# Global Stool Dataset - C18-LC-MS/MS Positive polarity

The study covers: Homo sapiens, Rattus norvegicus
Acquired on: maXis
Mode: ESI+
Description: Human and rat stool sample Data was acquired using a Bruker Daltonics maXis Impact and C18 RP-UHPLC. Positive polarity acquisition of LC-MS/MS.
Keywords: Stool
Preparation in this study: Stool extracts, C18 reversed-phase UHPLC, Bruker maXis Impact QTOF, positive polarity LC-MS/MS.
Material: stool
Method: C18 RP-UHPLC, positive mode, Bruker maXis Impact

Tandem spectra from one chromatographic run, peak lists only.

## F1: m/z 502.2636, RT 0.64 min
MZ:
244.1283,341.1802,155.0820,284.1228,147.0761,129.1021,181.1331,332.1798,283.1736,186.1214,227.1005,380.7008,208.0592,195.1153,127.0865,380.2296,245.1284,279.1309,156.0766,233.1477,130.0495,318.1789,332.6737,211.1054,199.1082,438.2317,173.0918,266.1131
INTENSITY:
100,55,45,36,34,32,31,31,30,29,27,27,22,21,18,18,18,17,16,16,16,15,15,15,14,14,13,13

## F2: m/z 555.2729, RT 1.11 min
MZ:
309.1798,307.1653,355.1858,357.2016,339.1931,136.0614,310.1835,393.2160,308.1689,226.1153,180.0976,375.2153,110.0690,188.0679,194.1135,340.1925,147.0728,329.1888,358.2094,221.0951,184.0932,278.0962,216.1188,240.1137,337.1692,552.2456,391.2066,535.2685
INTENSITY:
100,37,28,23,20,15,15,15,13,13,12,11,11,11,10,10,10,10,10,9,9,9,9,9,9,9,9,9

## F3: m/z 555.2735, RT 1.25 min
MZ:
309.1803,310.1811,357.1978,150.0899,307.1659,308.1679,355.1860,127.0419,358.1999,231.1677,126.0559,373.1921,110.0726,171.0752,357.1401,165.1129,173.1257,311.1888,258.1458,553.2220,164.1078,230.1435,339.1917,321.1797,138.0614,210.1137,375.2125,235.1176
INTENSITY:
100,45,41,41,37,37,36,30,27,24,23,21,21,21,21,20,20,20,20,20,20,19,19,19,18,18,18,17

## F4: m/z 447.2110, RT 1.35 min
MZ:
144.0795,136.0736,166.0855,145.0802,159.0925,186.0614,231.0935,145.0577,116.0732,165.0923,150.0581,187.0683,129.1005,158.0551,199.1019,155.0830,165.1357,381.2458,148.0584,173.0945,244.1231,227.1022,166.0471,301.1526,286.1126,186.1270,235.1174,181.1088
INTENSITY:
100,46,38,34,34,34,32,29,29,27,27,27,24,24,23,22,22,22,22,22,22,22,21,21,21,20,20,19

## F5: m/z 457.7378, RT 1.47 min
MZ:
272.1698,175.1180,144.0811,130.0469,140.0805,129.0683,273.1731,168.0751,245.1113,255.1423,383.1602,169.0628,213.0892,215.1382,204.1199,173.0988,155.0840,195.0773,256.1504,185.1050,101.0695,192.0682,148.1110,197.1294,212.1378,223.0669,299.1317,112.0843
INTENSITY:
100,53,42,38,38,33,33,30,29,29,27,27,27,26,25,25,25,24,24,24,23,23,22,22,22,22,22,22

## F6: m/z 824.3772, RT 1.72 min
MZ:
344.1813,459.2428,366.1363,204.0854,231.0969,186.0759,232.0961,138.0533,229.1535,411.0965,126.0540,144.0661,230.1577,367.1438,460.2435,338.1348,168.0648,507.5061,544.1843,259.1449,314.0888,607.3089,219.0073,233.9593,734.2743,544.0591,669.5280,205.0855
INTENSITY:
100,59,54,50,46,41,38,32,30,27,26,25,23,21,21,19,18,15,14,14,13,13,13,13,13,13,13,13

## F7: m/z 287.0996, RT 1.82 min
MZ:
107.0493,162.9844,204.0149,180.9957,143.1196,166.0849,175.1174,203.1169,213.1027,187.0881,130.0902,123.0451,103.0525,197.1078,89.0416,156.0756,178.1080,189.1027,136.1241,139.0955,190.9908,239.0202,148.0746,124.1146,187.0229,60.0330,215.1096,108.0570
INTENSITY:
100,54,45,25,23,22,21,21,21,21,20,19,17,16,15,15,15,14,14,14,13,13,13,13,13,13,13,12

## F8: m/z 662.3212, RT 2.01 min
MZ:
231.0959,229.1554,344.1786,116.0696,144.0635,186.0735,203.1019,168.0651,213.1272,126.0546,232.0978,459.2495,660.3599,251.0967,407.1830,205.0923,261.0876,204.0869,339.1589,240.1689,328.1326,293.0627,300.1626,334.1551,246.9968,141.0968,171.9611,337.6743
INTENSITY:
100,68,67,55,51,40,40,26,26,23,21,19,18,18,18,18,18,17,16,16,15,15,15,15,15,15,15,15

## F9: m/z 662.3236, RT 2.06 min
MZ:
231.0964,344.1827,229.1538,203.1021,204.1025,232.1040,186.0741,144.0670,138.0533,185.0943,126.0531,375.2118,356.6838,143.1190,384.1465,459.2312,140.1824,215.1387,148.0779,424.1961,380.2184,494.6740,530.7609,173.0891,375.1112,411.1442,98.0617,187.1098
INTENSITY:
100,58,48,39,24,22,20,18,17,16,15,14,14,14,13,13,12,12,12,12,11,11,11,11,11,11,11,11

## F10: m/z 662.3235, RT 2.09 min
MZ:
231.0979,344.1787,203.1001,229.1551,204.0874,262.1167,186.0815,116.0720,129.0997,144.0628,281.1122,183.1047,303.9007,459.2485,126.0572,388.6642,317.0977,370.8815,373.1550,467.2076,243.1386,230.1565,616.1539,150.0925,333.9956,216.0904,336.1284,471.0028
INTENSITY:
100,49,44,30,22,21,17,17,14,13,13,13,12,12,12,12,11,11,10,10,10,9,9,9,9,9,9,9

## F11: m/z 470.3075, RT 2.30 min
MZ:
239.1493,470.3068,256.1757,229.1537,110.0721,226.1196,129.1005,185.1028,116.0710,139.0485,127.0380,177.0543,169.1343,180.0871,220.1413,278.1093,265.1348,301.1334,138.0581,254.1626,192.1006,167.1149,240.1453,112.0827,156.0768,209.0499,292.1380,213.1247
INTENSITY:
100,46,44,37,36,34,33,30,25,25,23,20,20,19,19,19,19,19,19,19,19,18,18,18,18,18,17,17

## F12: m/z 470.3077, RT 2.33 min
MZ:
470.3066,256.1764,239.1482,127.0856,211.1544,226.1165,164.0780,240.1494,283.1787,115.0519,136.0770,209.0953,179.0772,169.0587,225.1209,112.0879,327.2547,229.1561,337.1705,197.1266,186.0855,212.0958,163.0606,244.0949,187.1120,230.0808,362.1516,144.0655
INTENSITY:
100,36,35,31,24,22,19,19,18,17,17,17,16,15,14,14,14,14,14,13,13,13,13,13,13,13,12,12

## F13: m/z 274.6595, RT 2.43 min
MZ:
136.0730,129.1013,110.0729,118.0607,151.0876,240.1308,190.0613,132.0752,184.0707,119.0466,127.0849,202.0819,111.0716,156.0760,137.0786,198.1335,185.1006,165.1039,231.0715,119.0809,187.1432,189.0734,132.0122,132.1013,134.0573,229.0485,111.0928,157.0490
INTENSITY:
100,87,32,26,23,23,21,21,21,20,19,18,17,17,16,16,16,16,16,15,15,15,15,15,15,15,15,15

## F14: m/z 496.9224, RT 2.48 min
MZ:
155.0803,127.0852,110.0702,244.1275,235.1157,195.1096,126.0532,341.1784,356.1981,166.0593,332.1712,147.0764,380.2257,284.1242,283.1744,227.1015,136.0747,207.1219,252.1332,130.0485,186.1209,199.1066,266.1098,383.1938,349.1829,495.2486,488.7492,167.1173
INTENSITY:
100,96,87,73,49,44,38,38,35,33,31,31,31,30,26,26,25,23,23,21,19,18,15,15,15,14,14,14

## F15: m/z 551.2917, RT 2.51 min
MZ:
244.1278,380.2300,147.0746,110.0700,129.1015,304.0994,126.0540,229.0931,162.1104,493.2533,235.0812,155.0801,235.1178,322.1143,246.1192,138.0526,227.1009,204.0846,243.1449,283.1737,383.1944,268.1274,195.1118,127.0850,383.2263,344.1413,435.2012,275.1688
INTENSITY:
100,79,72,70,60,59,57,48,47,44,42,42,41,40,40,39,39,39,38,36,35,34,34,34,32,32,32,31

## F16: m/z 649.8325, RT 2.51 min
MZ:
466.7349,270.1439,246.1181,382.2173,126.0537,173.0899,367.1955,453.2372,195.1132,204.0847,283.1035,229.0916,561.3013,226.1194,515.7611,167.1154,418.2122,562.3058,129.1021,357.1472,452.7359,323.0967,383.2183,467.2424,112.0854,380.2228,115.0862,410.2093
INTENSITY:
100,80,72,72,66,62,56,55,54,54,52,51,49,48,45,44,43,43,42,41,40,39,39,39,38,37,35,33

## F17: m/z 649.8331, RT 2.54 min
MZ:
367.1968,466.7395,173.0912,204.0846,195.1119,270.1457,138.0555,155.0797,126.0537,229.0939,382.2164,464.2509,561.2998,130.0478,380.2247,515.2690,244.1319,226.0828,467.2390,235.1188,450.2054,132.0725,357.1463,216.0976,110.0719,199.0689,393.2149,243.1093
INTENSITY:
100,99,94,86,84,80,77,71,68,65,61,55,53,50,48,45,45,44,43,43,43,42,41,37,36,36,36,35

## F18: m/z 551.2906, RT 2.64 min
MZ:
304.1031,129.1026,235.0852,116.0707,283.1723,322.1133,186.1231,380.2259,169.0589,407.1991,435.1965,382.2193,172.0689,286.1421,141.1006,226.1164,268.1407,408.6945,340.1217,244.1267,294.1194,207.1125,112.0859,141.0645,417.1872,337.1465,195.1125,295.1039
INTENSITY:
100,100,87,76,74,70,67,67,64,60,52,52,51,48,43,42,39,38,37,36,35,35,33,33,33,33,32,30

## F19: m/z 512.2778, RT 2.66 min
MZ:
226.1189,126.0532,155.0809,283.1385,481.2689,115.0883,127.0858,321.1771,432.7408,172.0705,189.0879,195.1101,369.2177,213.1235,252.1306,198.1229,171.0811,481.7740,167.1153,482.2693,186.0851,210.1212,311.1351,159.0861,266.1140,156.0764,349.1878,209.0901
INTENSITY:
100,78,75,68,61,59,48,44,42,41,41,39,39,37,36,36,34,34,32,31,29,29,28,28,27,26,26,26

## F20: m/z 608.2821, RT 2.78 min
MZ:
535.2504,268.1270,486.2183,138.0542,126.0552,195.1118,186.0746,144.0667,414.1960,155.0811,185.0929,317.1466,187.1065,316.6567,204.0867,98.0581,141.1014,171.0746,507.2434,120.0809,127.0387,389.1744,288.0998,130.0888,244.1243,142.0515,300.1223,271.0822
INTENSITY:
100,92,80,72,67,66,64,63,58,57,49,44,42,40,39,39,36,36,35,33,33,33,33,32,32,31,31,30

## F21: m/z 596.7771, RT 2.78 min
MZ:
187.1070,300.1191,171.0775,155.0822,173.0909,470.2220,357.1765,143.0802,211.1069,110.0692,244.1285,456.2080,188.1122,270.1464,268.1304,126.0547,186.0748,138.0556,156.0765,371.1890,366.2144,245.1091,399.1870,301.1202,284.1246,471.2301,551.2476,508.2418
INTENSITY:
100,97,76,60,56,55,53,45,39,36,36,32,31,30,29,28,27,26,26,25,25,24,24,24,23,23,22,21

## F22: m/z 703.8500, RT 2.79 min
MZ:
189.0867,618.7969,619.2986,129.1022,186.1233,171.0766,396.1886,143.1173,311.1698,339.1656,268.1284,169.0962,619.7996,653.3257,155.0818,556.2729,533.7604,190.0900,534.2650,143.0801,226.1183,171.1127,654.3301,141.1011,371.1530,525.2338,397.1791,127.0857
INTENSITY:
100,66,52,34,31,28,24,21,18,16,15,14,13,13,12,12,12,11,11,10,9,9,8,8,7,7,7,7

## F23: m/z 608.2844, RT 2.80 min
MZ:
486.2179,186.0741,535.2516,126.0563,138.0530,144.0663,169.0983,204.0856,414.1958,317.1437,592.2758,171.0771,139.0570,155.0821,235.1148,127.0840,286.1382,487.2291,141.1021,157.0963,188.0990,450.2147,96.0443,300.1194,137.0766,325.1483,205.0887,201.1236
INTENSITY:
100,69,54,48,42,41,38,36,29,25,25,24,23,22,22,22,21,20,18,18,17,17,16,16,16,16,15,15

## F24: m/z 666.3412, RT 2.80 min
MZ:
666.3431,438.2334,187.1079,353.2186,171.0748,268.1290,229.1189,183.1492,155.0798,381.2148,186.0738,357.1702,535.2896,382.2161,410.2413,354.2156,127.0859,286.1386,204.0878,612.3007,269.1333,353.2614,126.0561,284.1584,454.2248,496.2692,325.1470,203.1000
INTENSITY:
100,87,66,66,64,54,49,48,44,41,30,28,28,27,27,26,25,24,23,22,21,19,19,18,18,18,17,17

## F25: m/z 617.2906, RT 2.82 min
MZ:
268.1304,244.1285,171.0758,511.2519,300.1192,414.1968,540.0079,155.0801,211.1091,126.0548,138.0557,169.0987,144.0671,209.1295,127.0861,187.1045,535.2457,399.1883,326.1631,141.0993,333.6517,297.1507,168.0651,339.1306,207.1091,115.0854,181.1371,228.1362
INTENSITY:
100,93,86,79,78,76,62,58,54,52,52,49,48,47,46,45,43,41,39,38,37,35,34,34,33,33,33,33

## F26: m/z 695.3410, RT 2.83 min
MZ:
187.1060,454.2296,155.0809,357.1751,695.3397,204.0871,126.0540,244.1262,138.0532,171.0750,197.1038,512.2520,511.2493,129.1001,513.2437,97.0260,535.2532,693.3313,186.0761,144.0652,380.2242,455.2317,205.0908,496.2402,228.1342,663.2889,397.2044,186.1175
INTENSITY:
100,79,77,75,63,55,52,51,44,44,38,35,34,32,32,30,30,29,29,27,27,27,27,26,25,25,25,25

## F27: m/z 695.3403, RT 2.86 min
MZ:
187.1059,454.2287,197.1020,669.3189,186.0737,244.1295,214.1275,357.1743,201.1253,204.0840,327.1367,231.0966,167.1166,695.3408,126.0560,129.1001,451.2177,438.2057,155.0798,136.0731,127.0379,343.1679,228.1313,245.1068,226.1156,237.1257,331.1711,693.3275
INTENSITY:
100,96,54,51,49,49,49,49,47,46,45,41,37,37,35,35,34,33,33,32,31,31,30,30,29,29,29,29

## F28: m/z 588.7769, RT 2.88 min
MZ:
187.1068,169.0958,357.1735,454.2246,171.0751,300.1181,240.1329,155.0811,389.1663,244.1280,268.1299,535.2471,359.2058,141.1006,438.1945,383.1867,183.1099,381.1744,399.1897,520.2374,191.1145,272.1216,228.1301,286.1401,301.1214,329.1419,116.0687,260.1034
INTENSITY:
100,59,54,53,53,49,44,35,32,32,29,27,26,26,23,23,21,20,19,19,18,17,17,17,17,16,16,16

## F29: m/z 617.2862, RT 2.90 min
MZ:
244.1261,171.0745,511.2461,300.1160,268.1268,414.1942,155.0801,456.2038,512.2454,143.0800,535.2471,127.0850,399.1850,141.0998,272.1231,301.1463,226.1150,438.1938,553.2561,325.1460,169.0953,371.1902,211.1054,568.2661,311.1696,357.1382,381.1729,142.0476
INTENSITY:
100,82,70,65,53,48,34,27,26,25,25,23,23,21,20,20,20,19,19,18,18,16,16,16,15,15,14,14

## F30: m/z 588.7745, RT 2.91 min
MZ:
187.1057,300.1158,454.2239,357.1738,171.0745,268.1250,244.1256,155.0784,399.1849,143.0799,535.2444,188.1085,456.2049,341.1443,228.1300,455.2289,211.1051,127.0853,389.1657,169.0957,316.1667,240.1304,357.1375,428.2058,272.1218,141.0998,201.1225,371.1922
INTENSITY:
100,82,61,56,55,36,30,28,28,25,24,24,21,21,20,19,18,18,16,15,14,14,13,13,13,13,13,12

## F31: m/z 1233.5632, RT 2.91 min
MZ:
1233.5636,138.0533,204.0836,778.3645,835.3867,511.2480,366.1344,168.0643,512.2492,126.0522,836.3935,779.3738,723.3201,681.3105,144.0638,186.0757,127.0848,837.3887,525.2646,1146.4758,780.3753,738.2887,1159.5333,1182.2329,171.0773,396.1461,592.2524,268.1267
INTENSITY:
100,29,29,23,22,21,20,12,10,10,10,10,8,8,8,7,6,5,5,5,5,5,5,5,4,4,4,4

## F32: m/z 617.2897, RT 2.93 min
MZ:
171.0752,244.1281,300.1180,268.1282,511.2497,414.1970,155.0816,169.0950,535.2469,211.1078,143.0804,553.2572,399.1842,415.1974,272.1222,325.1488,127.0850,456.2051,141.1014,301.1488,245.1298,512.2505,371.1893,301.1214,438.1954,357.1395,142.0491,226.1159
INTENSITY:
100,93,85,76,59,57,53,48,37,36,31,27,27,24,23,23,23,22,22,19,19,19,18,18,18,18,18,17

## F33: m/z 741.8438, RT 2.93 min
MZ:
414.1961,535.2477,681.3159,317.1439,584.2654,415.2001,268.1273,536.2495,155.0802,228.1332,365.1796,396.1847,535.7495,189.0843,401.6903,171.0742,632.2961,204.0839,450.2224,138.0540,682.3161,282.1401,705.3084,220.0923,185.0892,738.3282,316.6553,254.1484
INTENSITY:
100,63,38,37,33,28,24,21,18,17,17,16,16,15,15,15,14,13,12,12,11,11,11,11,11,10,10,10

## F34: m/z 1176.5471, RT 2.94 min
MZ:
1176.5493,454.2286,204.0849,721.3480,778.3705,366.1364,138.0535,723.3237,722.3522,168.0649,186.0760,624.2937,553.2551,779.3788,456.2012,625.2929,438.1876,144.0684,357.1713,554.2574,454.1858,367.1430,820.3882,990.4401,780.3728,127.0843,300.1201,877.4387
INTENSITY:
100,22,21,16,16,15,13,12,10,10,7,6,5,5,4,4,4,4,3,3,3,3,3,3,3,3,3,2

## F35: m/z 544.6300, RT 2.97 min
MZ:
244.1289,226.1190,155.0811,127.0853,529.8021,115.0854,266.1126,447.2226,481.2447,126.0551,156.0773,466.2756,171.0767,110.0715,481.2593,143.0820,198.1223,143.1184,284.1213,285.1550,213.1232,509.2366,301.1559,504.2447,98.0594,414.1980,481.7739,204.0876
INTENSITY:
100,92,91,89,81,74,74,72,69,67,60,59,58,53,51,44,44,43,43,43,42,40,40,40,39,38,37,37

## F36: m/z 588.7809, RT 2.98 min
MZ:
187.1075,300.1185,171.0765,454.2281,357.1767,268.1288,155.0809,244.1291,143.0812,127.0859,438.1979,456.2114,371.1922,211.1080,325.1502,399.1867,455.2325,272.1225,553.2601,535.2486,358.1795,188.1079,142.0497,183.1130,228.1335,357.1420,240.1321,353.1831
INTENSITY:
100,61,56,44,35,33,28,20,18,16,15,13,13,11,11,11,11,11,11,11,9,9,9,9,8,7,7,7

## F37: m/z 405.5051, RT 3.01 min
MZ:
171.0738,120.0799,373.1464,365.1095,272.1693,323.1941,143.0819,230.1371,300.1235,144.0855,302.1155,345.1429,359.1428,128.0740,155.0807,157.0679,198.1174,282.1027,181.0928,168.1025,170.0604,147.1136,176.1177,371.2259,166.0972,181.1294,130.0665,201.1250
INTENSITY:
100,74,74,66,51,50,50,46,41,39,39,38,37,36,36,35,35,35,34,34,34,33,33,33,32,32,32,32

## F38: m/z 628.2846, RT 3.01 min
MZ:
300.1193,171.0772,244.1286,414.1967,143.0822,272.1245,226.1196,456.2046,211.1056,203.1027,155.0822,187.1102,536.2444,212.1334,138.0566,148.0787,189.0886,357.1738,240.1376,371.1990,186.0775,173.0900,628.2807,511.2487,183.1111,436.1774,177.0514,301.1248
INTENSITY:
100,92,82,68,59,49,41,40,37,36,35,34,34,33,32,32,31,31,31,30,30,30,28,28,28,27,27,27

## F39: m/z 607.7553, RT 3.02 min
MZ:
607.7539,171.0770,300.1218,143.0823,373.1449,458.1983,422.6809,572.2366,187.1091,551.2308,116.0722,458.6980,408.6648,345.1510,563.2303,110.0693,120.0798,163.0409,409.1700,268.1319,202.1241,572.7403,127.0853,328.1150,522.7346,329.1544,274.1323,189.0854
INTENSITY:
100,38,37,32,31,29,29,28,28,25,24,23,23,22,22,21,19,19,18,18,18,18,18,17,17,17,16,16

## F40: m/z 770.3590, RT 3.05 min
MZ:
204.0860,414.2015,138.0545,155.0829,144.0684,185.0946,127.0852,126.0526,422.2015,317.1486,535.2507,171.0748,454.2277,681.3202,198.0857,226.1180,325.1510,228.1325,186.0765,247.1226,462.2375,188.1145,227.0644,300.1548,220.0949,187.1036,212.1100,530.1973
INTENSITY:
100,78,69,58,54,46,45,44,43,43,42,41,38,38,35,34,34,34,32,31,31,31,31,30,28,28,28,28

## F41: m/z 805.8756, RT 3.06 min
MZ:
414.1969,396.1868,584.2634,138.0562,317.1451,155.0819,663.3071,204.0870,802.3732,493.2464,681.3159,171.0762,339.1625,186.0757,268.1304,127.0873,682.3118,471.2204,126.0536,619.3407,211.1042,254.1483,472.2194,738.3346,110.0742,535.2524,495.2491,366.1367
INTENSITY:
100,83,54,53,52,46,44,42,40,39,36,35,33,33,33,32,31,28,27,26,26,25,25,23,23,23,23,22

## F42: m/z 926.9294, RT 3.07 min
MZ:
204.0858,414.1967,297.1531,138.0546,168.0667,681.3170,268.1295,354.1769,226.1196,186.0755,374.1652,621.2930,415.2042,144.0657,127.0882,269.1607,169.0699,367.1402,305.1363,888.4204,584.2749,366.1424,430.1925,326.1832,535.2523,155.0816,394.1736,739.3944
INTENSITY:
100,91,52,48,47,44,44,39,37,35,33,33,26,26,25,24,23,22,22,22,21,20,20,19,19,18,17,17

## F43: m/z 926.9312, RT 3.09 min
MZ:
414.1962,204.0847,297.1567,138.0546,354.1751,681.3187,186.0777,430.1921,168.0656,366.1412,179.0898,697.3140,621.2908,244.1315,567.2818,339.1613,155.0827,317.1465,431.1921,451.2265,755.3307,818.3773,185.0929,412.1847,453.2249,901.4019,682.3215,492.2273
INTENSITY:
100,82,50,48,43,42,39,38,30,25,25,24,23,23,22,22,21,21,21,20,20,19,18,18,18,18,18,17

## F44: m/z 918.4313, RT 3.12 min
MZ:
414.1954,297.1549,204.0862,354.1788,584.2667,681.3209,415.2023,471.2199,269.1583,226.1185,138.0546,451.2274,268.1317,622.2965,186.0735,438.1948,366.1384,126.0557,621.2927,171.0761,309.1552,888.4092,317.1460,536.2578,341.1804,760.3552,452.2292,802.3650
INTENSITY:
100,58,50,48,40,34,30,28,27,27,25,22,21,19,17,17,16,16,16,15,15,15,15,13,13,13,13,12

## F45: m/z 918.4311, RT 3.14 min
MZ:
414.1981,681.3183,354.1783,297.1560,621.3011,415.1995,584.2669,269.1591,226.1193,204.0875,138.0549,317.1463,451.2270,268.1282,282.1442,186.0769,326.1809,918.4426,535.2523,366.1372,585.2743,155.0807,578.2852,478.2335,564.2728,565.2810,622.3029,299.1340
INTENSITY:
100,37,34,33,31,29,27,25,24,22,18,18,17,15,14,13,12,12,12,12,11,10,10,10,10,9,9,9

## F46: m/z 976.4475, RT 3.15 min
MZ:
414.1965,469.2026,681.3195,412.1805,204.0858,138.0550,168.0663,415.1996,584.2679,366.1401,341.1443,186.0752,948.4438,535.2493,317.1460,268.1252,851.3881,736.3271,284.1286,126.0534,585.2784,682.3226,471.2162,566.2578,416.2078,226.1172,283.1402,737.3281
INTENSITY:
100,56,51,45,40,37,33,30,27,25,23,21,19,19,18,17,17,16,16,15,15,15,14,14,13,13,13,12

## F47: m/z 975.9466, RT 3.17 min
MZ:
414.1971,469.2036,412.1824,681.3183,415.2004,584.2643,736.3284,138.0531,204.0857,268.1289,948.4378,317.1456,682.3204,341.1440,168.0644,438.2010,325.1535,186.0745,566.2523,802.3703,851.3954,366.1413,384.1886,585.2703,413.1874,380.1579,297.1522,738.3432
INTENSITY:
100,42,39,36,32,28,25,24,22,21,21,21,19,19,15,15,15,15,14,14,13,13,13,12,10,10,9,9

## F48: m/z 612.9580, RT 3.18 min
MZ:
268.1290,414.1997,226.1191,171.0758,297.1554,354.1781,204.0859,535.2515,317.1435,155.0841,381.1721,211.1109,133.0606,169.0956,220.0952,127.0857,536.2542,493.2392,185.0912,438.1977,451.2316,183.0767,136.0745,167.0827,209.0931,266.1127,259.0812,189.0861
INTENSITY:
100,49,48,41,37,37,34,34,34,32,32,31,30,30,29,29,28,28,26,26,25,24,24,22,22,22,21,21

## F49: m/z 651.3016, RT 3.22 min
MZ:
268.1285,535.2482,414.1974,317.1463,341.1457,211.1066,536.2520,171.0762,325.1451,471.2218,469.1962,110.0708,566.2568,269.1329,401.6842,438.1961,592.2673,187.0688,228.1356,415.2023,495.2545,412.1861,169.1002,254.1134,327.1296,279.1395,382.1717,451.1929
INTENSITY:
100,64,57,48,37,34,33,32,32,31,31,30,30,27,27,27,26,26,26,26,26,25,23,23,23,22,21,21

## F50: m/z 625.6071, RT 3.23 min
MZ:
623.0333,622.0299,624.0348,397.2084,540.0047,541.0109,477.9904,127.0853,300.1516,269.9366,285.1241,558.0193,478.9929,455.9849,393.9749,226.1187,197.1292,143.1190,156.0746,268.1258,195.1122,302.1502,240.1333,155.0816,159.0884,279.1316,381.1692,559.0288
INTENSITY:
100,81,28,15,14,12,12,11,9,8,8,8,7,7,7,6,6,6,6,6,5,5,5,5,5,5,5,5

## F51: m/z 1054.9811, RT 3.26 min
MZ:
204.0865,138.0547,186.0756,366.1379,168.0650,414.1985,126.0561,570.2540,402.1663,144.0654,948.4523,205.0908,139.0591,609.2690,584.2624,851.3848,317.1442,894.3842,384.1556,681.3259,627.2701,367.1390,229.1535,486.2192,446.2378,1005.4838,590.2539,552.2379
INTENSITY:
100,58,50,46,41,37,29,19,16,16,14,14,14,14,13,10,10,10,9,9,9,9,8,8,8,8,8,8
